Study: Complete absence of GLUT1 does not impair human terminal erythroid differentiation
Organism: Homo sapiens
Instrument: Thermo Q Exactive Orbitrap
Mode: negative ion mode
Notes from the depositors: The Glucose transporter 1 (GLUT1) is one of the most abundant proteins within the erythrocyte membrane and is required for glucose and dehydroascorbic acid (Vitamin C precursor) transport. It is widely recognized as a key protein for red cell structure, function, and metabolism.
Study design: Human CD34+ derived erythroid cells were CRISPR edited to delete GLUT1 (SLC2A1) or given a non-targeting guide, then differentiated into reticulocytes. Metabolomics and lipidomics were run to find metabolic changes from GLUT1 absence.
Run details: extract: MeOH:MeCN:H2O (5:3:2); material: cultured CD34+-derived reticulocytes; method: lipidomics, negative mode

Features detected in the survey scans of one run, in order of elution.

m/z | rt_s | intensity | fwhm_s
218.1295 | 49 | 1.3e4 | 9
259.1202 | 49 | 1.2e4 | 3
240.1355 | 49 | 1.1e4 | 3
133.0508 | 50 | 1.3e4 | 6
160.0507 | 50 | 1.8e4 | 19
239.2012 | 50 | 1.4e4 | 6
178.0977 | 51 | 1.7e5 | 55
150.0662 | 51 | 1.4e5 | 62
149.0709 | 51 | 1.1e5 | 69
127.0864 | 51 | 9.4e4 | 51
227.1649 | 51 | 8.0e4 | 16
263.1515 | 51 | 2.3e4 | 22
144.0556 | 51 | 2.0e4 | 31
270.2155 | 51 | 1.3e4 | 4
254.1509 | 51 | 1.3e4 | 2
210.1130 | 51 | 1.2e4 | 2
153.1023 | 51 | 1.3e5 | 92
279.1601 | 51 | 2.2e4 | 9
252.1355 | 51 | 2.0e4 | 27
226.1195 | 51 | 2.0e4 | 30
1176.1804 | 51 | 1.4e4 | 10
235.1449 | 51 | 1.2e4 | 4
192.8529 | 51 | 1.1e4 | 4
327.1815 | 51 | 7.2e4 | 4
297.1709 | 52 | 2.4e4 | 6
225.1492 | 52 | 5.9e4 | 7
165.0660 | 52 | 5.1e4 | 60
195.1133 | 52 | 5.1e4 | 66
273.1357 | 52 | 1.5e4 | 9
198.1243 | 52 | 1.3e4 | 9
299.0265 | 52 | 1.2e4 | 7
271.2280 | 52 | 1.1e4 | 3
307.1552 | 52 | 3.5e4 | 7
968.1947 | 52 | 1.8e4 | 32
219.0068 | 52 | 1.6e4 | 9
213.1129 | 52 | 1.2e4 | 8
263.1653 | 53 | 6.3e4 | 8
295.1553 | 53 | 2.2e4 | 5
251.1650 | 53 | 2.1e4 | 10
179.1011 | 53 | 2.2e4 | 29
143.9903 | 53 | 1.4e4 | 8
132.0443 | 53 | 1.4e4 | 12
158.0714 | 53 | 1.3e4 | 5
167.1180 | 53 | 1.2e4 | 3
1175.1795 | 53 | 1.1e4 | 3
240.9685 | 54 | 2.0e4 | 28
131.0352 | 54 | 1.7e4 | 13
372.1667 | 54 | 1.2e4 | 2
133.0509 | 54 | 1.2e4 | 3
154.1056 | 54 | 1.1e4 | 4
197.0926 | 54 | 5.3e4 | 66
149.0597 | 54 | 1.5e4 | 15
200.1288 | 54 | 1.2e4 | 3
125.0708 | 55 | 7.1e4 | 55
135.0552 | 55 | 3.6e4 | 60
146.0712 | 55 | 3.2e4 | 47
409.0962 | 55 | 2.0e4 | 2
174.9332 | 55 | 1.8e4 | 28
195.1384 | 55 | 1.4e4 | 8
141.0214 | 55 | 1.3e4 | 5
301.1670 | 55 | 1.2e4 | 2
216.0356 | 55 | 1.2e4 | 5
189.9789 | 55 | 1.1e4 | 6
202.1078 | 55 | 1.6e4 | 27
401.0974 | 55 | 1.4e4 | 3
278.1510 | 55 | 1.4e4 | 4
231.1346 | 56 | 2.3e4 | 34
189.1026 | 56 | 1.2e4 | 9
265.1808 | 56 | 3.7e4 | 7
376.1614 | 56 | 2.4e4 | 3
267.1604 | 56 | 1.6e4 | 3
286.1663 | 56 | 1.5e4 | 6
289.1446 | 57 | 7.4e4 | 4
229.1805 | 57 | 2.2e4 | 4
146.0236 | 57 | 1.4e4 | 12
283.1917 | 57 | 1.3e4 | 5
377.1555 | 58 | 4.3e4 | 5
375.1583 | 58 | 1.5e5 | 4
163.0867 | 58 | 7.1e4 | 77
139.0866 | 58 | 4.6e4 | 66
172.0970 | 58 | 4.0e4 | 65
193.0692 | 58 | 3.1e4 | 9
1027.1627 | 58 | 2.9e4 | 63
270.2074 | 58 | 2.6e4 | 2
250.1560 | 58 | 2.6e4 | 50
185.0923 | 58 | 2.4e4 | 51
237.1241 | 58 | 1.8e4 | 43
169.1224 | 59 | 9.1e4 | 7
209.8493 | 59 | 6.9e4 | 30
269.1509 | 59 | 5.0e4 | 66
212.1036 | 59 | 4.2e4 | 66
478.1983 | 59 | 3.6e4 | 2
197.1289 | 59 | 3.6e4 | 64
277.0928 | 59 | 3.3e4 | 2
262.1560 | 59 | 2.6e4 | 44
179.0929 | 59 | 2.3e4 | 44
211.1083 | 59 | 8.1e4 | 68
167.0816 | 59 | 7.8e4 | 68
208.8481 | 59 | 5.9e4 | 26
155.0815 | 59 | 5.2e4 | 63
184.0972 | 59 | 4.0e4 | 66
214.1888 | 59 | 3.5e4 | 65
158.0813 | 59 | 2.8e4 | 63
254.0894 | 59 | 2.2e4 | 9
264.1353 | 59 | 1.7e4 | 24
272.0892 | 59 | 1.7e4 | 4
308.1618 | 59 | 1.7e4 | 16
356.1716 | 60 | 2.1e5 | 4
178.8581 | 60 | 2.0e5 | 27
249.1859 | 60 | 1.9e5 | 4
193.1590 | 60 | 1.9e5 | 3
185.5542 | 60 | 1.9e5 | 4
197.1539 | 60 | 1.9e5 | 4
241.1443 | 60 | 1.8e5 | 4
378.1531 | 60 | 1.6e5 | 4
182.8608 | 60 | 1.2e5 | 28
179.8594 | 60 | 1.1e5 | 28
210.8483 | 60 | 8.5e4 | 26
218.0944 | 60 | 8.3e4 | 4
609.3412 | 60 | 7.7e4 | 3
292.6512 | 60 | 6.4e4 | 2
473.1558 | 60 | 6.0e4 | 3
205.1224 | 60 | 5.7e4 | 4
410.1141 | 60 | 5.3e4 | 4
294.1618 | 60 | 5.2e4 | 3
412.0747 | 60 | 5.0e4 | 4
361.1638 | 60 | 4.6e4 | 4
413.1348 | 60 | 4.4e4 | 3
150.8885 | 60 | 3.5e4 | 21
369.1054 | 60 | 3.4e4 | 3
193.1226 | 60 | 3.2e4 | 2
194.8531 | 60 | 3.2e4 | 8
435.1872 | 60 | 3.0e4 | 3
394.1269 | 60 | 2.8e4 | 3
469.0551 | 60 | 2.8e4 | 2
139.0501 | 60 | 2.7e4 | 45
240.0902 | 60 | 2.7e4 | 8
226.9942 | 60 | 2.4e4 | 32
223.1085 | 60 | 2.3e4 | 34
465.0571 | 60 | 2.1e4 | 2
173.0711 | 60 | 1.9e4 | 28
182.8558 | 60 | 1.1e5 | 27
457.1822 | 60 | 1.0e5 | 4
367.1079 | 60 | 9.1e4 | 4
284.2676 | 60 | 8.8e4 | 68
177.0911 | 60 | 8.2e4 | 4
473.2394 | 60 | 6.2e4 | 4
219.1747 | 60 | 5.7e4 | 4
297.1708 | 60 | 5.5e4 | 4
196.8539 | 60 | 4.8e4 | 13
451.1649 | 60 | 4.8e4 | 5
184.8579 | 60 | 4.7e4 | 26
377.2078 | 60 | 3.7e4 | 4
167.1068 | 60 | 3.6e4 | 10
184.0512 | 60 | 3.4e4 | 4
191.1070 | 60 | 3.0e4 | 10
553.2557 | 60 | 3.0e4 | 2
161.0710 | 60 | 2.7e4 | 49
175.0868 | 60 | 2.4e4 | 29
190.8550 | 60 | 2.3e4 | 12
232.1089 | 60 | 2.2e4 | 39
313.0214 | 60 | 2.1e4 | 7
893.1551 | 60 | 1.9e4 | 6
261.0382 | 60 | 1.8e4 | 6
182.0087 | 60 | 1.8e4 | 41
174.8600 | 61 | 1.6e5 | 30
176.8581 | 61 | 1.3e5 | 29
211.9287 | 61 | 7.2e4 | 43
137.8906 | 61 | 4.6e4 | 16
540.0537 | 61 | 3.9e4 | 6
242.2205 | 61 | 3.8e4 | 65
611.1446 | 61 | 3.5e4 | 7
409.1161 | 61 | 3.4e4 | 4
215.0093 | 61 | 3.3e4 | 64
315.1581 | 61 | 3.0e4 | 3
216.1237 | 61 | 2.8e4 | 63
294.1929 | 61 | 2.8e4 | 3
216.0356 | 61 | 2.3e4 | 4
347.0393 | 61 | 2.2e4 | 7
211.1699 | 61 | 2.1e4 | 46
131.0702 | 61 | 2.1e4 | 61
154.0863 | 61 | 5.9e4 | 66
214.8510 | 61 | 5.0e4 | 26
214.8459 | 61 | 3.7e4 | 28
531.2739 | 61 | 3.6e4 | 3
245.0929 | 61 | 3.1e4 | 7
278.9816 | 61 | 3.1e4 | 8
209.0927 | 61 | 2.7e4 | 45
409.0954 | 61 | 2.5e4 | 3
357.0502 | 61 | 2.4e4 | 3
199.1082 | 61 | 2.3e4 | 14
325.1659 | 61 | 2.3e4 | 4
246.1248 | 61 | 2.2e4 | 42
306.9605 | 61 | 2.0e4 | 4
337.0163 | 61 | 1.8e4 | 4
212.8490 | 61 | 1.1e5 | 26
322.0689 | 61 | 9.8e4 | 7
180.8551 | 61 | 6.0e4 | 27
179.8561 | 61 | 5.7e4 | 26
132.8990 | 61 | 5.0e4 | 14
662.1019 | 61 | 4.8e4 | 7
181.8563 | 61 | 4.2e4 | 27
132.8666 | 61 | 3.4e4 | 15
141.0658 | 61 | 3.3e4 | 65
159.1016 | 61 | 2.5e4 | 63
742.0674 | 61 | 2.2e4 | 6
207.1384 | 61 | 2.2e4 | 7
209.0595 | 61 | 2.1e4 | 15
173.0811 | 61 | 1.9e4 | 28
155.8645 | 62 | 1.3e5 | 6
135.8936 | 62 | 1.3e5 | 18
295.0501 | 62 | 1.3e5 | 7
165.8363 | 62 | 1.1e5 | 6
240.0511 | 62 | 6.0e4 | 8
311.0243 | 62 | 4.8e4 | 7
238.0893 | 62 | 4.2e4 | 8
167.8333 | 62 | 3.0e4 | 7
157.8616 | 62 | 2.9e4 | 3
215.0928 | 62 | 2.7e4 | 55
154.8676 | 62 | 2.7e4 | 5
252.0736 | 62 | 2.3e4 | 6
149.0597 | 62 | 1.6e4 | 27
153.8675 | 62 | 1.8e5 | 7
302.0517 | 62 | 1.6e5 | 8
320.0621 | 62 | 1.4e5 | 8
211.0752 | 62 | 9.7e4 | 7
163.8392 | 62 | 9.3e4 | 7
354.0611 | 62 | 8.9e4 | 7
206.8501 | 62 | 6.3e4 | 28
606.0747 | 62 | 5.8e4 | 6
236.1404 | 62 | 5.0e4 | 46
342.0444 | 62 | 4.9e4 | 7
328.0587 | 62 | 4.6e4 | 6
171.1130 | 62 | 3.2e4 | 64
180.1021 | 62 | 3.0e4 | 62
193.8540 | 62 | 2.7e4 | 8
228.1237 | 62 | 2.4e4 | 27
579.0266 | 62 | 2.4e4 | 7
190.8586 | 62 | 2.0e4 | 6
290.0880 | 62 | 1.8e4 | 3
562.9058 | 62 | 1.7e4 | 3
170.8323 | 63 | 4.4e4 | 12
211.1446 | 63 | 3.1e4 | 64
254.0894 | 63 | 2.7e4 | 3
192.0771 | 63 | 2.0e4 | 19
144.8652 | 63 | 1.7e4 | 3
168.1133 | 63 | 1.7e4 | 14
211.8501 | 63 | 4.2e4 | 28
159.9382 | 63 | 2.0e4 | 26
131.0603 | 63 | 1.8e4 | 25
168.8353 | 63 | 2.9e4 | 10
250.1196 | 63 | 2.3e4 | 14
231.1248 | 63 | 2.3e4 | 11
143.0201 | 63 | 1.7e4 | 4
265.0497 | 63 | 1.7e4 | 8
179.1011 | 64 | 1.3e4 | 5
209.1178 | 64 | 3.4e4 | 6
226.1809 | 65 | 4.9e4 | 3
286.2026 | 65 | 4.1e4 | 3
307.1915 | 65 | 3.5e4 | 3
170.0814 | 65 | 2.6e4 | 62
174.1127 | 65 | 2.0e4 | 27
245.1505 | 65 | 1.6e4 | 4
196.0973 | 65 | 1.4e4 | 25
167.1432 | 65 | 1.3e4 | 3
253.1556 | 65 | 1.2e4 | 8
249.1355 | 65 | 1.1e4 | 8
164.0204 | 65 | 3.6e4 | 62
140.0818 | 65 | 1.8e4 | 27
157.0609 | 65 | 1.7e4 | 26
154.0612 | 65 | 1.5e4 | 23
210.1130 | 65 | 1.3e4 | 24
266.1512 | 65 | 1.3e4 | 4
174.9916 | 66 | 3.5e4 | 56
263.1289 | 66 | 2.3e4 | 4
275.1514 | 66 | 1.5e4 | 22
260.1406 | 66 | 1.4e4 | 11
238.1559 | 66 | 1.3e4 | 22
235.1448 | 66 | 1.1e4 | 4
1159.1676 | 66 | 1.1e4 | 6
223.1085 | 66 | 1.6e4 | 25
247.1199 | 66 | 1.3e4 | 7
159.0139 | 66 | 1.1e4 | 10
526.2229 | 67 | 4.6e4 | 3
1116.2136 | 67 | 1.3e4 | 23
128.0704 | 67 | 1.1e4 | 3
352.2495 | 67 | 3.8e4 | 5
207.1385 | 68 | 5.9e4 | 4
307.1553 | 68 | 4.5e4 | 3
301.1213 | 68 | 2.3e4 | 2
976.4849 | 68 | 2.6e4 | 4
296.9780 | 68 | 1.9e4 | 2
168.9885 | 68 | 1.7e4 | 6
362.9700 | 68 | 7.7e4 | 3
235.1337 | 69 | 4.0e4 | 6
266.9889 | 69 | 2.0e4 | 2
467.3014 | 69 | 1.5e4 | 2
251.1651 | 69 | 1.3e4 | 18
359.0146 | 69 | 9.7e3 | 3
1178.1791 | 69 | 8.7e3 | 2
227.1077 | 69 | 2.0e4 | 3
200.1286 | 69 | 1.2e4 | 6
189.9789 | 69 | 1.1e4 | 16
280.1668 | 69 | 1.0e4 | 3
669.4015 | 70 | 6.1e4 | 3
297.1710 | 70 | 2.8e4 | 3
168.0769 | 70 | 1.6e4 | 23
235.1701 | 70 | 1.4e4 | 3
201.0767 | 70 | 1.2e4 | 8
178.0615 | 70 | 9.0e3 | 4
160.9344 | 70 | 3.7e4 | 55
601.1659 | 70 | 2.7e4 | 3
215.1648 | 70 | 2.6e4 | 7
649.1424 | 70 | 2.1e4 | 3
327.1353 | 70 | 1.9e4 | 2
307.0803 | 70 | 1.4e4 | 3
242.0053 | 70 | 1.4e4 | 20
569.1724 | 71 | 9.4e4 | 3
614.1732 | 71 | 9.0e4 | 3
267.1140 | 71 | 8.3e4 | 3
695.1688 | 71 | 4.9e4 | 3
711.1425 | 71 | 3.8e4 | 3
771.2967 | 71 | 3.1e4 | 2
201.0213 | 71 | 2.3e4 | 9
631.1762 | 71 | 2.3e4 | 3
1183.3492 | 71 | 2.2e4 | 2
659.1715 | 71 | 2.0e4 | 3
240.1296 | 71 | 1.9e4 | 3
240.8706 | 71 | 1.6e4 | 24
204.0258 | 71 | 1.6e4 | 24
213.1129 | 71 | 1.5e4 | 23
709.1535 | 71 | 1.4e4 | 2
1115.2132 | 71 | 1.3e4 | 20
676.1612 | 71 | 1.3e4 | 2
234.8720 | 71 | 1.1e4 | 5
969.1903 | 71 | 1.0e4 | 7
334.0830 | 71 | 3.9e4 | 4
299.1352 | 71 | 3.9e4 | 4
333.0855 | 71 | 3.7e4 | 4
255.1004 | 71 | 3.2e4 | 4
315.1129 | 71 | 2.7e4 | 4
689.1824 | 71 | 1.9e4 | 2
238.8698 | 71 | 1.7e4 | 8
1175.1797 | 71 | 1.5e4 | 24
171.9460 | 71 | 1.3e4 | 3
894.1569 | 71 | 1.2e4 | 5
160.0969 | 71 | 9.6e3 | 2
1158.1689 | 71 | 9.5e3 | 3
281.1759 | 72 | 1.5e4 | 3
237.9741 | 72 | 1.4e4 | 8
224.1288 | 72 | 1.3e4 | 12
181.1227 | 72 | 1.7e4 | 19
173.0712 | 72 | 1.2e4 | 12
241.1084 | 72 | 1.1e4 | 13
179.1012 | 72 | 1.0e4 | 5
235.1450 | 72 | 9.2e3 | 8
186.1572 | 73 | 3.1e4 | 65
225.1605 | 73 | 1.5e4 | 24
238.1196 | 73 | 1.1e4 | 6
219.1750 | 73 | 2.0e5 | 3
245.1183 | 73 | 2.7e4 | 3
235.9686 | 73 | 1.7e4 | 5
245.1499 | 73 | 1.2e4 | 3
138.0661 | 73 | 1.1e4 | 4
192.1023 | 73 | 1.1e4 | 5
178.0866 | 73 | 1.1e4 | 4
213.0553 | 74 | 5.0e4 | 3
157.0504 | 74 | 1.1e4 | 11
817.1576 | 74 | 9.5e3 | 4
194.1180 | 74 | 9.2e3 | 3
246.1249 | 74 | 1.2e4 | 3
409.2235 | 74 | 2.8e4 | 3
287.1144 | 74 | 1.3e4 | 3
182.1179 | 74 | 1.2e4 | 14
245.1399 | 74 | 1.1e4 | 9
177.0912 | 74 | 8.8e3 | 3
168.0017 | 75 | 2.5e4 | 24
345.1562 | 75 | 2.0e4 | 4
238.8699 | 75 | 1.0e4 | 2
242.1839 | 75 | 9.2e3 | 4
350.2339 | 75 | 9.3e4 | 3
283.1917 | 75 | 1.7e4 | 24
216.1139 | 75 | 1.1e4 | 4
251.1402 | 75 | 1.0e4 | 3
128.0704 | 75 | 1.0e4 | 7
275.1655 | 76 | 1.7e5 | 3
267.1141 | 76 | 1.4e5 | 3
261.1503 | 76 | 2.5e4 | 3
321.1710 | 76 | 1.1e4 | 2
178.0614 | 76 | 8.3e3 | 5
365.1970 | 76 | 2.9e4 | 3
281.1760 | 76 | 3.1e4 | 4
269.1314 | 76 | 2.7e4 | 2
265.1809 | 76 | 2.2e4 | 5
610.3366 | 76 | 2.0e4 | 9
209.1542 | 76 | 1.2e4 | 4
301.1666 | 76 | 1.1e4 | 4
273.1351 | 76 | 1.0e4 | 12
894.1572 | 76 | 9.8e3 | 3
253.1445 | 76 | 9.1e3 | 7
